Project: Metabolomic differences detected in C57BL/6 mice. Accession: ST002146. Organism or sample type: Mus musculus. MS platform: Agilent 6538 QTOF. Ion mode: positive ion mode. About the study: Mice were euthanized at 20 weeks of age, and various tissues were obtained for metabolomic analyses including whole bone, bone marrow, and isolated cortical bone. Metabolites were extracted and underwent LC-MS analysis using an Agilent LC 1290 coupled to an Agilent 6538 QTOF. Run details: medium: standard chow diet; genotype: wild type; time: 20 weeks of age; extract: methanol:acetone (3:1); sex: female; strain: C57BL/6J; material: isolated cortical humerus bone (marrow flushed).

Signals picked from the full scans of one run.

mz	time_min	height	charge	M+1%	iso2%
204.058	0.17	2.5e3	-	-	-
446.879	0.17	1.8e3	-	-	-
692.818	0.17	1.2e3	-	-	-
812.850	0.17	1.2e3	-	-	-
121.086	0.19	7.3e3	-	-	-
243.936	0.19	3.6e3	-	-	-
974.800	0.19	3.6e3	-	-	-
216.918	0.19	3.5e3	-	-	-
152.115	0.19	3.1e3	-	-	-
291.116	0.19	2.9e3	-	-	-
274.058	0.19	2.7e3	-	-	-
104.104	0.19	2.5e3	-	-	-
254.244	0.19	2.1e3	-	-	-
343.216	0.19	2.0e3	-	-	-
284.326	0.19	2.0e3	-	-	-
298.022	0.19	1.9e3	-	-	-
420.882	0.19	1.7e3	-	-	-
678.892	0.19	1.7e3	-	-	-
336.918	0.19	1.5e3	-	-	-
403.066	0.19	1.4e3	-	-	-
167.152	0.19	1.3e3	-	-	-
276.059	0.19	1.3e3	-	-	-
528.902	0.19	1.3e3	-	-	-
570.911	0.19	1.2e3	-	-	-
164.139	0.21	4.6e3	-	-	-
107.070	0.21	3.9e3	-	-	-
906.813	0.21	3.8e3	-	-	-
245.095	0.21	3.2e3	-	-	-
111.088	0.21	2.9e3	-	-	-
447.894	0.21	2.4e3	-	-	-
147.087	0.21	2.1e3	-	-	-
787.831	0.21	1.9e3	-	-	-
431.060	0.21	1.8e3	-	-	-
583.873	0.21	1.8e3	-	-	-
366.956	0.21	1.8e3	-	-	-
268.257	0.21	1.8e3	-	-	-
172.089	0.21	1.3e3	-	-	-
1246.746	0.21	1.3e3	-	-	-
399.298	0.21	1.2e3	-	-	-
214.136	0.24	6.6e3	-	-	-
130.155	0.24	5.1e3	-	-	-
215.119	0.24	2.9e3	-	-	-
192.155	0.24	2.2e3	-	-	-
204.053	0.24	2.0e3	-	-	-
158.013	0.24	2.0e3	-	-	-
200.945	0.24	1.4e3	-	-	-
624.837	0.24	1.3e3	-	-	-
305.148	0.26	4.9e3	-	-	-
1042.787	0.26	2.0e3	-	-	-
252.959	0.26	2.0e3	-	-	-
1110.772	0.26	1.8e3	-	-	-
379.907	0.26	1.6e3	-	-	-
1178.760	0.26	1.5e3	-	-	-
855.815	0.26	1.5e3	-	-	-
219.054	0.26	1.5e3	-	-	-
231.053	0.28	3.8e3	-	-	-
198.121	0.28	3.4e3	-	-	-
227.950	0.28	2.1e3	-	-	-
389.243	0.28	2.1e3	-	-	-
515.882	0.28	2.0e3	-	-	-
262.129	0.28	2.0e3	-	-	-
719.843	0.28	1.9e3	-	-	-
676.864	0.28	1.8e3	-	-	-
126.969	0.28	1.6e3	-	-	-
355.272	0.28	1.3e3	-	-	-
337.097	0.28	1.3e3	-	-	-
391.029	0.28	1.3e3	-	-	-
218.915	0.28	1.2e3	-	-	-
131.959	0.30	4.8e3	-	-	-
298.965	0.30	4.3e3	-	-	-
146.978	0.30	3.1e3	-	-	-
291.110	0.30	3.0e3	-	-	-
101.114	0.30	2.2e3	-	-	-
213.139	0.30	2.1e3	-	-	-
161.013	0.33	3.3e3	-	-	-
106.062	0.33	3.3e3	-	-	-
128.140	0.33	2.7e3	-	-	-
113.105	0.33	2.0e3	-	-	-
171.182	0.33	2.0e3	-	-	-
349.176	0.33	1.8e3	-	-	-
638.903	0.33	1.4e3	-	-	-
324.322	0.33	1.2e3	-	-	-
256.957	0.35	3.9e3	-	-	-
252.965	0.35	2.4e3	-	-	-
312.033	0.35	2.1e3	-	-	-
120.078	0.35	2.1e3	-	-	-
163.125	0.35	1.7e3	-	-	-
177.010	0.35	1.7e3	-	-	-
149.115	0.35	1.6e3	-	-	-
174.010	0.35	1.5e3	-	-	-
158.018	0.35	1.5e3	-	-	-
241.039	0.35	1.4e3	-	-	-
774.872	0.35	1.2e3	-	-	-
268.958	0.37	3.9e3	-	-	-
104.958	0.37	3.1e3	-	-	-
227.158	0.37	2.6e3	-	-	-
213.007	0.37	2.6e3	-	-	-
200.950	0.37	1.8e3	-	-	-
296.289	0.37	1.7e3	-	-	-
542.919	0.37	1.4e3	-	-	-
812.840	0.37	1.3e3	-	-	-
692.827	0.37	1.2e3	-	-	-
135.102	0.39	2.8e3	-	-	-
298.022	0.39	2.2e3	-	-	-
167.152	0.39	1.7e3	-	-	-
108.903	0.39	1.6e3	-	-	-
624.837	0.39	1.2e3	-	-	-
255.054	0.42	4.1e3	-	-	-
289.119	0.42	3.1e3	-	-	-
106.955	0.42	1.8e3	-	-	-
205.038	0.42	1.7e3	-	-	-
310.910	0.42	1.5e3	-	-	-
320.949	0.42	1.4e3	-	-	-
434.939	0.42	1.3e3	-	-	-
144.977	0.44	6.6e3	-	-	-
289.155	0.44	3.5e3	-	-	-
282.271	0.44	2.7e3	-	-	-
447.283	0.44	1.3e3	-	-	-
310.303	0.46	1.5e3	-	-	-
114.088	0.46	1.4e3	-	-	-
474.934	0.46	1.3e3	-	-	-
431.913	0.46	1.2e3	-	-	-
151.126	0.49	3.4e3	-	-	-
139.121	0.49	2.2e3	-	-	-
311.923	0.49	1.6e3	-	-	-
463.296	0.49	1.3e3	-	-	-
291.116	0.51	3.1e3	-	-	-
254.244	0.51	1.9e3	-	-	-
203.061	0.51	1.7e3	-	-	-
317.116	0.51	1.5e3	-	-	-
499.894	0.51	1.4e3	-	-	-
455.114	0.51	1.2e3	-	-	-
213.144	0.53	1.6e3	-	-	-
259.108	0.53	1.6e3	-	-	-
676.854	0.53	1.6e3	-	-	-
340.028	0.53	1.4e3	-	-	-
502.923	0.53	1.2e3	-	-	-
165.009	0.55	2.1e3	-	-	-
288.150	0.55	2.0e3	-	-	-
315.187	0.55	1.6e3	-	-	-
341.260	0.55	1.5e3	-	-	-
472.913	0.55	1.2e3	-	-	-
150.993	0.55	1.2e3	-	-	-
104.958	0.58	2.6e3	-	-	-
295.936	0.58	1.9e3	-	-	-
273.160	0.58	1.8e3	-	-	-
366.950	0.58	1.3e3	-	-	-
610.902	0.58	1.3e3	-	-	-
355.279	0.58	1.2e3	-	-	-
198.125	0.60	3.8e3	-	-	-
189.010	0.60	2.4e3	-	-	-
198.993	0.60	1.9e3	-	-	-
379.913	0.60	1.6e3	-	-	-
188.026	0.62	3.1e3	-	-	-
204.058	0.62	2.3e3	-	-	-
331.204	0.62	2.1e3	-	-	-
162.992	0.64	8.0e3	-	-	-
107.965	0.64	5.3e3	-	-	-
319.145	0.64	3.5e3	-	-	-
178.154	0.64	1.8e3	-	-	-
295.087	0.67	6.0e3	1	27	-
176.062	0.67	4.2e3	-	-	-
231.053	0.67	3.8e3	-	-	-
233.072	0.67	2.0e3	-	-	-
273.166	0.67	1.6e3	-	-	-
583.873	0.67	1.3e3	-	-	-
176.141	0.69	4.4e3	-	-	-
676.873	0.69	1.2e3	-	-	-
118.120	0.71	7.1e3	-	-	-
191.024	0.71	1.7e3	-	-	-
174.143	0.71	1.4e3	-	-	-
175.030	0.73	4.6e3	-	-	-
190.039	0.73	3.1e3	-	-	-
160.031	0.73	2.6e3	-	-	-
267.113	0.73	1.6e3	-	-	-
260.044	0.73	1.4e3	-	-	-
338.958	0.73	1.2e3	-	-	-
300.983	0.73	1.2e3	-	-	-
303.135	0.76	1.7e3	-	-	-
240.171	0.76	1.4e3	-	-	-
188.141	0.76	1.2e3	-	-	-
282.271	0.78	1.2e3	-	-	-
708.254	0.80	4.2e3	-	-	-
708.504	0.83	2.1e3	1	68	-
710.255	0.83	1.9e3	-	-	-
576.326	0.85	5.5e3	1	51	-
425.281	0.85	5.4e3	-	-	-
685.432	0.87	6.1e3	1	51	-
389.223	0.87	4.9e3	-	-	-
453.312	0.87	3.3e3	-	-	-
585.462	0.87	2.8e3	1	44	-
727.261	0.87	1.4e3	-	-	-
550.620	0.89	8.0e3	1	44	-
549.331	0.89	7.9e3	-	-	-
667.360	0.89	5.3e3	-	-	-
451.205	0.89	4.9e3	-	-	-
363.209	0.89	3.4e3	-	-	-
448.269	0.89	3.3e3	-	-	-
263.121	0.89	2.1e3	-	-	-
298.340	0.92	7.7e3	-	-	-
